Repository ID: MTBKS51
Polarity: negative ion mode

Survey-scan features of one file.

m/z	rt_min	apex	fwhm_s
926.236	16.27	1.7e1	3
102.937	16.28	2.0e1	12
751.468	16.28	6.5e0	3
198.864	16.29	2.1e1	7
451.331	16.29	2.0e1	4
485.287	16.30	2.9e1	5
293.179	16.30	2.5e1	3
713.177	16.30	2.4e1	3
925.221	16.30	1.9e1	3
118.925	16.30	1.3e1	4
120.898	16.30	8.1e0	9
236.826	16.30	1.8e1	5
316.914	16.30	1.2e1	4
222.833	16.30	1.2e1	5
701.526	16.30	4.1e0	3
184.869	16.31	3.4e1	9
114.934	16.31	2.1e1	8
125.933	16.32	2.3e1	8
132.868	16.32	9.1e0	5
321.208	16.32	6.1e0	5
635.251	16.33	4.1e1	4
390.913	16.33	1.0e1	5
495.352	16.34	2.0e1	5
142.939	16.34	1.0e1	5
123.902	16.34	9.6e0	4
437.333	16.34	9.5e0	4
674.265	16.34	8.1e0	4
406.277	16.35	3.4e1	10
636.260	16.35	2.8e1	4
713.193	16.35	2.4e1	12
687.269	16.35	2.1e1	5
574.448	16.35	3.5e1	8
647.533	16.35	2.1e1	11
623.261	16.35	1.6e1	3
703.244	16.36	1.8e1	3
145.929	16.36	9.7e0	6
708.524	16.36	6.2e0	3
608.268	16.37	1.2e1	3
132.874	16.37	1.1e1	3
409.293	16.38	1.7e1	4
118.932	16.38	1.4e1	13
667.521	16.39	1.5e1	6
763.471	16.39	1.4e1	4
821.507	16.39	1.0e1	8
925.239	16.40	2.2e1	4
907.542	16.41	4.2e1	3
841.468	16.41	2.9e1	3
943.520	16.41	2.2e1	5
135.897	16.41	1.1e1	6
316.777	16.41	8.1e0	4
465.348	16.43	2.7e1	7
114.939	16.44	1.8e1	8
723.581	16.44	9.1e0	5
263.172	16.45	2.5e1	6
714.199	16.45	1.7e1	4
467.318	16.46	1.9e1	5
118.903	16.46	1.6e1	8
758.412	16.46	1.3e1	3
308.755	16.46	1.0e1	3
132.870	16.47	1.5e1	4
144.922	16.48	3.2e1	7
485.288	16.48	3.1e1	5
135.901	16.48	1.4e1	6
234.820	16.49	3.8e1	16
197.814	16.49	1.2e1	3
705.512	16.49	8.1e0	3
109.939	16.49	5.4e0	3
613.459	16.50	4.4e1	5
789.204	16.50	8.1e0	4
407.274	16.51	1.6e1	4
390.920	16.51	1.3e1	6
711.493	16.52	4.1e1	4
509.341	16.52	2.4e1	3
114.935	16.52	1.6e1	6
118.905	16.52	1.3e1	4
615.453	16.53	1.2e1	6
787.459	16.53	1.0e1	5
134.861	16.54	9.1e0	6
125.929	16.55	2.4e1	10
132.865	16.55	8.9e0	6
485.288	16.56	3.1e1	8
218.826	16.56	2.4e1	6
222.838	16.56	1.1e1	5
485.279	16.57	2.6e1	7
135.897	16.57	1.6e1	12
202.858	16.57	1.6e1	4
120.998	16.57	1.5e1	7
670.485	16.57	1.4e1	8
445.295	16.57	9.1e0	5
216.844	16.57	1.5e1	6
573.444	16.58	3.6e1	6
184.865	16.58	2.6e1	5
789.510	16.58	1.0e1	4
406.273	16.59	2.9e1	11
390.906	16.60	1.3e1	4
118.931	16.60	1.1e1	3
125.899	16.60	8.5e0	4
293.179	16.61	2.1e1	5
705.504	16.61	1.5e1	7
806.624	16.61	9.1e0	4
437.343	16.61	9.1e0	4
182.988	16.62	1.5e1	2
102.935	16.62	1.3e1	6
132.922	16.62	8.1e0	4
695.534	16.63	1.8e1	5
145.929	16.63	1.2e1	4
132.997	16.64	1.3e1	3
202.858	16.64	1.3e1	4
714.188	16.65	1.7e1	4
745.434	16.65	7.1e0	6
926.256	16.66	1.9e1	3
325.187	16.67	2.0e1	6
805.604	16.67	2.0e1	2
114.931	16.67	1.5e1	5
123.905	16.67	9.1e0	5
925.232	16.68	2.7e1	5
694.541	16.68	2.4e1	3
1001.275	16.68	1.0e1	6
218.828	16.69	2.6e1	9
759.591	16.69	7.1e0	3
682.516	16.72	2.5e1	10
699.495	16.72	1.3e1	5
718.928	16.72	6.1e0	3
713.489	16.73	3.1e1	5
125.930	16.73	2.3e1	8
509.331	16.74	2.4e1	3
114.937	16.74	1.5e1	12
625.419	16.74	7.1e0	3
711.524	16.75	1.5e1	5
421.225	16.75	7.1e0	5
713.197	16.76	2.5e1	3
509.322	16.76	1.7e1	3
182.990	16.76	1.2e1	8
710.544	16.76	9.3e0	5
183.857	16.76	8.1e0	8
523.342	16.77	1.5e1	7
694.540	16.78	2.7e1	6
714.178	16.78	1.4e1	4
709.537	16.78	1.2e1	4
625.452	16.79	9.1e0	3
573.443	16.79	1.7e1	3
325.187	16.79	1.7e1	2
746.422	16.79	1.1e1	5
916.634	16.79	9.1e0	7
118.932	16.79	8.1e0	5
601.384	16.79	6.9e0	5
174.973	16.79	6.1e0	4
713.481	16.80	3.2e1	7
468.318	16.80	1.1e1	6
197.858	16.80	1.0e1	5
708.533	16.81	1.5e1	4
216.850	16.81	1.4e1	5
925.237	16.82	3.2e1	6
467.327	16.82	2.9e1	10
178.844	16.82	9.1e0	4
647.532	16.83	3.3e1	9
198.866	16.83	1.0e1	3
132.986	16.83	7.6e0	6
729.504	16.83	6.6e0	6
256.102	16.83	5.1e0	3
699.500	16.84	1.8e1	3
751.481	16.84	7.1e0	4
299.247	16.84	6.1e0	4
706.515	16.85	7.8e0	5
524.364	16.85	4.1e0	5
465.334	16.85	3.7e1	8
572.430	16.86	2.9e1	4
714.503	16.86	2.0e1	3
763.560	16.86	1.9e1	2
573.441	16.86	1.4e1	4
901.692	16.86	1.3e1	4
867.620	16.87	4.1e0	3
681.521	16.88	4.3e1	5
698.510	16.88	2.8e1	4
218.826	16.89	3.0e1	5
495.305	16.89	1.9e1	5
395.263	16.89	9.1e0	5
263.175	16.90	2.2e1	4
184.865	16.90	1.9e1	11
182.984	16.90	1.8e1	3
713.182	16.91	3.3e1	15
145.929	16.91	8.1e0	7
452.329	16.92	3.5e1	10
667.518	16.93	1.7e1	4
118.903	16.93	1.3e1	8
234.823	16.94	3.3e1	2
577.449	16.94	1.7e1	4
114.934	16.94	1.4e1	12
132.869	16.94	1.2e1	3
648.543	16.94	1.0e1	6
1135.815	16.94	6.1e0	4
465.344	16.95	2.9e1	4
709.530	16.95	2.0e1	7
668.484	16.95	8.1e0	3
495.317	16.96	2.6e1	3
182.990	16.96	1.4e1	4
202.854	16.96	9.1e0	5
1538.014	16.97	3.4e1	3
833.506	16.97	2.1e1	4
657.411	16.97	1.3e1	3
